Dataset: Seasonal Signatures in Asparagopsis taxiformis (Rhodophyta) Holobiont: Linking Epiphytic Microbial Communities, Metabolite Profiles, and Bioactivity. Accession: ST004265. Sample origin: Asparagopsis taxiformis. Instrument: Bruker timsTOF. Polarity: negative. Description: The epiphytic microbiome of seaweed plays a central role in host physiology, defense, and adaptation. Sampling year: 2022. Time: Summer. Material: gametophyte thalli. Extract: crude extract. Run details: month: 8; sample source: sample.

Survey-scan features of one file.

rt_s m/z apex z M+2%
623 367.2622 1.4e3 - -
625 821.5458 2.3e3 - -
625 407.3165 2.2e3 - -
627 691.2874 1.3e3 - -
628 836.8919 1.6e3 - -
630 493.3895 2.4e3 - -
630 623.4539 2.1e3 - -
630 684.2936 1.6e3 - -
632 467.3172 2.6e3 - -
636 597.4298 3.5e3 1 40
636 750.3061 3.5e3 - -
636 365.2652 3.3e3 - -
636 597.8977 2.7e3 - -
636 614.4460 1.8e3 - -
638 422.8399 2.8e3 - -
638 421.1490 1.9e3 - -
640 611.4897 3.7e3 1 -
640 839.5899 2.0e3 - -
640 468.2348 1.7e3 - -
640 726.6233 1.7e3 - -
640 406.2883 1.2e3 - -
640 665.3187 1.2e3 - -
640 556.3112 1.0e3 - -
642 655.5518 3.5e3 - -
642 825.5736 2.2e3 - -
642 601.3549 1.8e3 - -
642 631.2898 1.7e3 - -
642 367.3588 1.2e3 - -
644 719.5502 3.6e3 1 -
644 702.5439 3.6e3 - -
644 719.4890 3.6e3 1 -
644 591.3370 3.5e3 - -
644 559.4373 2.6e3 - -
644 623.4830 2.5e3 - -
644 680.4774 2.3e3 - -
644 514.3610 2.2e3 - -
644 657.4584 2.2e3 - -
644 799.5570 1.8e3 - -
644 756.5307 1.7e3 - -
644 747.5442 1.5e3 - -
644 601.4605 1.4e3 - -
644 103.0039 1.3e3 - -
645 613.3292 3.3e3 - -
645 731.4371 2.6e3 1 -
645 718.6092 2.5e3 1 -
645 765.5555 2.3e3 - -
645 718.5758 2.1e3 - -
645 801.5730 1.8e3 - -
645 539.3917 1.6e3 - -
645 218.8312 1.5e3 - -
645 675.5201 1.5e3 - -
645 825.6470 1.1e3 - -
647 341.0046 2.9e3 - -
647 773.4600 2.7e3 - -
647 553.3116 2.4e3 - -
647 707.5800 2.4e3 1 -
647 671.2965 1.9e3 - -
647 418.3433 1.8e3 - -
647 815.5881 1.7e3 - -
647 656.5559 1.7e3 - -
647 420.1531 1.4e3 - -
647 586.3619 1.4e3 - -
647 486.2739 1.3e3 - -
649 713.4276 2.3e3 - -
649 612.3847 1.8e3 - -
649 495.3207 1.5e3 - -
649 659.3801 1.3e3 - -
649 660.2880 1.3e3 - -
651 536.1757 3.1e3 - -
651 481.3034 2.6e3 - -
651 345.2839 2.5e3 - -
651 194.9062 1.8e3 - -
651 728.2588 1.7e3 - -
652 631.5043 2.1e3 - -
652 661.5046 1.7e3 - -
654 372.3042 3.6e3 - -
654 833.6773 3.2e3 - -
654 717.6085 2.4e3 - -
654 773.5372 1.8e3 - -
654 703.5438 1.8e3 - -
654 736.5293 1.8e3 - -
654 840.4789 1.7e3 - -
654 743.4502 1.7e3 - -
654 695.4493 1.6e3 - -
654 433.2635 1.6e3 - -
654 707.4882 1.5e3 - -
654 220.1464 1.1e3 - -
655 645.5134 2.1e3 - -
655 365.2188 2.1e3 - -
655 732.3302 2.0e3 - -
655 717.5773 1.9e3 - -
655 779.5178 1.5e3 - -
655 682.6348 1.1e3 - -
657 657.3352 3.5e3 1 -
657 691.5802 3.1e3 - -
657 755.5276 2.9e3 - -
657 199.1706 2.4e3 - -
657 144.9649 2.4e3 - -
657 639.5205 2.4e3 - -
657 824.6474 2.3e3 - -
657 746.3462 2.3e3 - -
657 653.5358 2.2e3 - -
657 633.2874 1.9e3 - -
657 671.3506 1.9e3 - -
657 850.5064 1.9e3 - -
657 669.6042 1.8e3 - -
657 755.4260 1.8e3 - -
657 757.5261 1.8e3 - -
657 425.1857 1.8e3 - -
657 804.5002 1.7e3 - -
657 527.4479 1.7e3 - -
657 747.5438 1.6e3 - -
657 469.2875 1.5e3 - -
657 766.5593 1.5e3 - -
657 733.4348 1.4e3 - -
657 367.3584 1.4e3 - -
657 103.0039 1.3e3 - -
659 515.2819 3.7e3 - -
659 479.3051 3.4e3 - -
659 611.3840 3.3e3 - -
659 443.1417 3.2e3 1 -
659 585.3603 3.2e3 - -
659 706.5831 3.1e3 - -
659 539.3265 3.1e3 1 -
659 555.3099 2.6e3 - -
659 172.8433 2.6e3 - -
659 121.0296 2.6e3 - -
659 615.3622 2.6e3 - -
659 487.2690 2.6e3 - -
659 187.8770 2.5e3 - -
659 845.6371 2.5e3 1 -
659 517.2811 2.3e3 - -
659 773.6331 2.3e3 1 -
659 363.1850 2.2e3 - -
659 129.0557 2.2e3 - -
659 455.2710 2.1e3 - -
659 174.0773 2.1e3 - -
659 605.4481 2.1e3 - -
659 343.2678 2.1e3 - -
659 115.9207 2.0e3 - -
659 237.0988 2.0e3 - -
659 480.3072 1.8e3 - -
659 236.1058 1.7e3 - -
659 625.3995 1.7e3 - -
659 864.5209 1.6e3 - -
659 282.2524 1.5e3 - -
659 279.8134 1.4e3 - -
659 569.2834 1.4e3 - -
659 595.4543 1.4e3 - -
659 421.2815 1.3e3 - -
659 822.5477 1.3e3 - -
659 285.0836 1.2e3 - -
659 753.5491 1.2e3 - -
661 216.8332 3.1e3 - -
661 158.9394 1.8e3 - -
661 482.3849 1.7e3 - -
661 779.5712 1.7e3 - -
661 749.5422 1.6e3 - -
661 646.5154 1.4e3 - -
663 555.2673 2.4e3 - -
663 171.1029 2.1e3 - -
663 311.1689 1.6e3 - -
663 531.3733 1.5e3 - -
663 325.1848 1.5e3 - -
664 735.5272 3.4e3 - -
664 383.1749 2.6e3 - -
664 311.1178 2.3e3 - -
664 411.1697 2.0e3 - -
664 115.0402 1.3e3 - -
666 703.3012 3.1e3 - -
666 680.3188 3.0e3 - -
666 405.0369 2.8e3 - -
666 666.3033 2.4e3 - -
666 456.2704 2.3e3 - -
666 332.2960 2.3e3 - -
666 536.2952 2.2e3 - -
666 305.0034 2.0e3 - -
666 959.4961 2.0e3 - -
666 214.8353 1.7e3 - -
666 669.4071 1.4e3 - -
666 277.1832 1.4e3 - -
668 556.3016 3.3e3 - -
668 466.0337 1.8e3 - -
668 381.3742 1.6e3 - -
669 300.2550 3.5e3 - -
669 463.3433 3.1e3 - -
669 1013.5617 1.4e3 - -
671 324.2548 3.0e3 - -
671 688.2702 2.9e3 - -
671 240.7923 2.8e3 - -
671 674.2884 2.6e3 - -
671 580.3042 1.8e3 - -
671 860.6470 1.4e3 - -
672 359.0148 3.6e3 - -
672 292.8923 1.6e3 - -
672 543.4425 1.6e3 - -
672 451.4520 1.2e3 - -
673 1012.5591 2.6e3 - -
673 1002.5295 2.2e3 - -
673 1026.5752 1.9e3 - -
